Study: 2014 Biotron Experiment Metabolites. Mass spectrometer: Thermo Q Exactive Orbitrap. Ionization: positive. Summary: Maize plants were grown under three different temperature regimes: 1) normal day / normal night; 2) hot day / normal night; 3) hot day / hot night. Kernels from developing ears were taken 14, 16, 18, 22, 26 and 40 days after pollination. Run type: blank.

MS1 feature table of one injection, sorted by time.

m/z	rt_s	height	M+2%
141.018	197	5.9e4	-
154.993	197	1.8e5	-
139.050	198	4.2e4	-
114.030	199	6.7e4	-
104.524	200	1.4e5	-
111.040	200	1.2e5	-
93.016	200	1.1e5	-
180.990	203	1.0e5	-
153.055	204	3.8e4	-
89.035	205	1.1e5	-
145.122	205	9.7e4	-
239.935	209	5.7e4	-
104.524	210	1.7e5	-
93.016	210	1.2e5	-
114.030	211	6.3e4	-
104.524	213	1.5e5	-
126.055	213	1.4e5	-
92.523	213	4.5e4	-
114.030	215	6.7e4	-
193.989	217	1.4e5	-
139.050	217	4.2e4	-
235.962	218	4.1e4	-
178.970	218	4.7e4	-
190.993	219	4.2e4	-
104.524	220	2.7e5	-
111.040	220	2.4e5	-
93.016	220	1.8e5	-
76.516	220	5.0e4	-
79.520	220	4.8e4	-
139.050	220	3.9e4	-
134.987	224	1.7e5	-
135.957	224	5.6e4	-
140.982	224	1.2e5	-
174.088	225	4.6e4	-
139.050	225	4.5e4	-
158.972	226	6.9e4	-
100.932	228	4.3e4	-
139.050	229	3.8e4	-
145.000	229	9.0e4	-
170.973	233	1.3e5	-
112.040	233	7.0e4	-
138.055	237	5.3e4	-
114.030	237	6.1e4	-
212.946	238	5.2e4	-
108.988	239	3.8e4	-
186.957	240	1.9e5	-
117.967	240	1.4e5	-
126.028	240	5.7e4	-
107.951	240	4.9e4	-
153.956	241	4.5e5	-
158.962	241	4.1e5	-
176.972	241	2.8e5	-
223.988	241	1.7e5	-
196.933	241	9.3e4	-
184.970	241	7.2e4	-
204.967	241	6.3e4	-
194.981	241	6.0e4	-
149.961	241	4.4e4	-
231.933	241	4.3e4	-
112.040	242	7.2e4	-
178.009	243	4.1e4	-
193.930	244	3.7e4	-
126.055	247	1.5e5	-
114.030	247	6.0e4	-
139.050	247	4.2e4	-
138.986	249	1.4e5	-
106.993	249	1.2e5	-
216.920	249	1.1e5	-
104.524	250	1.0e5	-
147.990	251	5.9e4	-
167.972	251	3.7e4	-
132.999	252	5.0e4	-
135.946	254	3.2e5	-
186.981	254	2.6e5	-
163.940	254	1.9e5	-
117.946	254	4.3e4	-
163.965	255	1.2e5	-
230.909	255	3.9e4	-
176.013	256	1.5e5	-
115.971	257	1.6e5	-
90.948	258	4.0e4	-
142.959	259	4.1e4	-
200.947	259	1.8e5	-
97.008	260	1.8e5	-
136.074	260	8.9e4	-
152.998	260	4.1e5	-
142.962	260	5.5e4	-
139.050	260	4.1e4	-
126.925	260	3.7e4	-
140.996	262	6.4e4	-
154.942	262	4.3e4	-
102.035	262	4.1e5	-
90.513	262	6.2e4	-
160.970	263	5.9e4	-
139.051	263	4.1e4	-
180.160	263	6.4e4	-
125.003	264	3.0e5	-
194.944	265	1.4e5	-
137.987	265	1.3e5	-
256.908	267	1.1e5	-
114.030	267	5.4e4	-
172.957	267	5.1e4	-
204.928	268	4.8e4	-
167.977	268	3.0e5	-
176.981	268	2.5e5	-
102.034	268	4.7e5	-
101.000	268	3.0e5	-
157.974	268	1.9e5	-
104.524	268	1.0e5	-
172.953	269	1.4e5	-
159.149	269	9.0e4	-
112.040	270	6.1e4	-
188.979	270	4.1e4	-
187.964	270	2.8e5	-
114.971	270	1.7e5	-
134.958	270	1.4e5	-
119.010	270	2.1e5	-
105.004	270	1.7e5	-
124.974	270	6.3e4	-
149.980	270	4.3e4	-
126.055	271	1.2e5	-
137.954	271	5.4e4	-
154.964	271	1.2e5	-
182.959	271	1.1e5	-
106.964	271	6.1e4	-
114.030	271	5.6e4	-
194.992	271	5.2e4	-
146.938	271	1.1e5	-
98.956	271	5.2e4	-
152.969	271	5.0e4	-
141.978	272	2.5e5	-
139.964	272	1.2e5	-
145.961	272	5.5e4	-
163.003	272	6.4e4	-
116.948	273	9.7e4	-
102.035	273	4.8e5	-
154.993	273	2.0e5	-
104.524	273	1.1e5	-
210.951	273	5.3e4	-
123.014	274	8.5e4	-
228.914	274	5.8e4	-
126.055	275	1.2e5	-
118.962	277	1.7e5	-
162.953	277	4.7e4	-
211.941	278	4.0e4	-
142.966	278	7.2e4	-
138.992	278	4.3e5	-
160.973	278	9.6e4	-
217.960	278	5.8e4	-
274.919	278	4.8e4	-
190.002	279	2.9e5	-
181.951	279	2.4e5	-
218.958	279	1.2e5	-
151.009	279	6.9e4	-
190.963	279	6.2e4	-
146.958	279	5.6e4	-
230.957	279	5.3e4	-
83.022	279	2.4e5	-
143.959	279	8.1e4	-
173.079	279	3.8e4	-
200.972	280	3.2e5	-
174.985	280	6.8e4	-
85.052	291	6.6e4	-
163.940	292	3.4e5	-
172.978	292	3.3e5	-
214.988	292	2.3e5	-
199.988	292	2.3e5	-
125.961	292	2.1e5	-
107.951	292	1.7e5	-
97.029	292	1.6e5	-
106.993	292	1.6e5	-
162.967	292	1.3e5	-
144.983	292	1.3e5	-
155.975	292	1.0e5	-
220.906	292	1.0e5	-
117.935	292	8.9e4	-
201.972	292	8.5e4	-
125.024	292	8.5e4	-
213.922	292	7.8e4	-
238.004	292	7.7e4	-
143.034	292	6.6e4	-
178.970	292	6.4e4	-
103.040	292	6.4e4	-
128.951	292	5.8e4	-
236.938	292	5.6e4	-
167.964	292	4.9e4	-
149.961	292	4.9e4	-
175.985	292	4.8e4	-
164.994	292	4.3e4	-
113.964	292	4.7e5	-
157.974	292	4.2e5	-
194.944	292	2.2e5	-
157.050	292	1.3e5	-
175.060	292	9.7e4	-
239.935	292	9.4e4	-
88.526	292	9.2e4	-
142.050	292	7.0e4	-
141.018	292	6.7e4	-
100.932	292	6.5e4	-
144.066	292	5.6e4	-
202.071	292	5.3e4	-
155.034	292	5.2e4	-
147.065	292	3.9e4	-
89.108	292	2.2e5	-
145.050	292	7.4e4	-
128.046	292	5.0e4	-
436.342	292	4.8e4	-
85.029	293	1.2e5	-
124.040	293	1.1e5	-
139.039	293	1.1e5	-
178.951	293	4.6e4	-
101.000	293	3.7e5	-
97.008	293	2.1e5	-
118.962	293	2.0e5	-
115.971	293	1.8e5	-
105.103	293	7.1e4	-
230.909	293	4.1e4	-
176.981	293	3.3e5	-
125.003	293	2.9e5	-
114.971	293	2.1e5	-
200.947	293	1.8e5	-
134.987	293	1.7e5	-
172.953	293	1.5e5	-
174.985	293	9.6e4	-
113.035	293	6.4e4	-
212.947	293	5.6e4	-
126.028	293	5.6e4	-
132.999	293	5.3e4	-
204.928	293	4.8e4	-
139.050	293	3.8e4	-
117.967	294	1.6e5	-
154.050	294	3.7e4	-
218.958	294	1.4e5	-
184.970	294	8.3e4	-
230.957	294	6.6e4	-
194.991	294	6.0e4	-
145.009	294	4.5e4	-
86.993	295	3.8e4	-
146.938	295	1.2e5	-
145.961	295	5.6e4	-
136.973	295	4.7e4	-
140.034	295	4.2e4	-
90.948	295	4.2e4	-
186.965	295	3.8e4	-
127.039	296	2.1e5	-
126.055	296	1.5e5	-
147.990	296	5.9e4	-
146.958	296	5.4e4	-
139.050	296	4.1e4	-
156.066	296	4.9e4	-
170.973	296	1.3e5	-
141.055	297	7.4e4	-
130.050	297	5.8e4	-
104.108	298	2.1e5	-
256.909	298	1.1e5	-
127.051	298	5.6e4	-
216.920	298	1.2e5	-
149.941	298	4.7e4	-
115.040	299	1.1e5	-
152.998	299	3.9e5	-
87.045	299	1.3e5	-
175.090	300	3.7e4	-
126.055	300	1.3e5	-
100.040	300	1.0e5	-
114.055	300	9.7e4	-
150.969	300	3.9e4	-
99.045	301	1.8e5	-
101.035	301	6.1e4	-
129.091	301	9.3e4	-
128.046	301	6.2e4	-
139.050	301	4.7e4	-
101.060	301	1.8e5	-
104.524	301	1.3e5	-
93.016	301	1.3e5	-
102.021	301	9.3e4	-
123.045	301	9.2e4	-
127.112	301	4.9e4	-
92.523	301	3.8e4	-
115.076	302	1.7e5	-
112.040	302	7.4e4	-
159.113	302	3.7e4	-
143.965	302	6.8e4	-
149.003	303	4.6e4	-
159.102	303	4.3e4	-
119.082	303	4.0e4	-
113.060	303	1.7e5	-
127.076	303	1.2e5	-
141.091	303	1.0e5	-
145.122	303	9.2e4	-
131.071	303	5.9e4	-
117.055	303	9.5e4	-
115.051	303	8.2e4	-
88.040	303	6.3e4	-
126.925	304	3.7e4	-
76.516	304	4.4e4	-
123.056	304	5.6e4	-
157.123	305	6.7e4	-
168.025	305	4.0e4	-
102.055	305	1.8e5	-
136.074	305	8.9e4	-
169.086	305	4.0e4	-
124.040	306	1.4e5	-
232.928	306	7.6e4	-
164.080	306	4.7e4	-
139.050	306	4.3e4	-
178.964	306	3.9e4	-
105.004	306	1.8e5	-
119.061	306	7.9e4	-
151.009	306	6.8e4	-
171.102	306	4.7e4	-
140.030	306	3.8e4	-
157.993	307	7.1e4	-
236.907	307	5.4e4	-
196.933	307	8.7e4	-
125.097	308	6.6e4	-
104.035	308	6.4e4	-
96.043	309	5.0e4	-
157.086	310	4.8e4	-
141.014	310	1.1e5	-
106.964	311	6.2e4	-
121.038	311	4.6e4	-
85.040	311	4.0e4	-
149.980	312	3.9e4	-
134.958	312	1.4e5	-
210.951	312	5.8e4	-
111.081	312	4.3e4	-
282.904	312	3.8e4	-
122.061	313	9.7e4	-
118.050	313	5.8e4	-
120.077	313	3.9e4	-
168.920	313	5.3e4	-
137.954	313	5.0e4	-
116.011	313	4.3e4	-
82.027	314	1.5e5	-
248.900	314	8.4e4	-
161.184	314	4.1e4	-
83.022	314	2.4e5	-
123.014	314	8.4e4	-
119.010	315	2.1e5	-
114.030	315	5.8e4	-
128.071	315	9.0e4	-
159.065	315	5.5e4	-
139.112	315	3.7e4	-
169.009	316	4.7e4	-
158.977	316	1.3e5	-
96.045	316	6.3e4	-
144.992	316	4.5e4	-
124.974	316	6.5e4	-
124.051	316	4.8e4	-
177.980	317	1.3e5	-
152.969	318	4.4e4	-
274.919	319	6.5e4	-
116.948	320	9.4e4	-
171.138	320	4.2e4	-
121.051	320	6.3e4	-
85.066	320	4.3e4	-
111.056	320	9.9e4	-
145.000	320	9.7e4	-
114.030	321	5.8e4	-
145.086	321	4.2e4	-
125.033	322	5.4e4	-
142.098	323	3.1e5	-
162.992	323	9.2e4	-
102.035	323	4.7e5	-
104.524	323	1.2e5	-
93.016	323	1.1e5	-
163.003	324	6.8e4	-
127.085	324	6.3e4	-
162.953	324	4.6e4	-
108.959	324	3.6e4	-
175.144	325	5.2e4	-
221.154	325	3.8e4	-
126.055	325	1.2e5	-
143.071	325	7.8e4	-
102.035	327	3.2e5	-
104.524	327	8.4e4	-
154.993	327	2.0e5	-
160.181	328	4.4e5	-
187.964	328	3.2e5	-
152.947	328	1.9e5	-
170.958	328	2.1e5	-
138.992	329	4.4e5	-
190.002	329	3.1e5	-
154.964	329	1.2e5	-
182.959	329	1.0e5	-
194.981	329	6.4e4	-
250.939	329	4.6e4	-
154.993	330	1.8e5	-
91.040	330	1.4e5	-
167.972	330	3.7e4	-
154.993	335	1.8e5	-
156.042	335	1.7e5	-
90.513	337	5.2e4	-
81.508	338	3.8e4	-
139.050	339	4.1e4	-
142.026	343	5.4e4	-
116.071	344	9.2e4	-
128.020	344	2.5e5	-
81.521	344	1.9e5	-
122.548	344	1.7e5	-
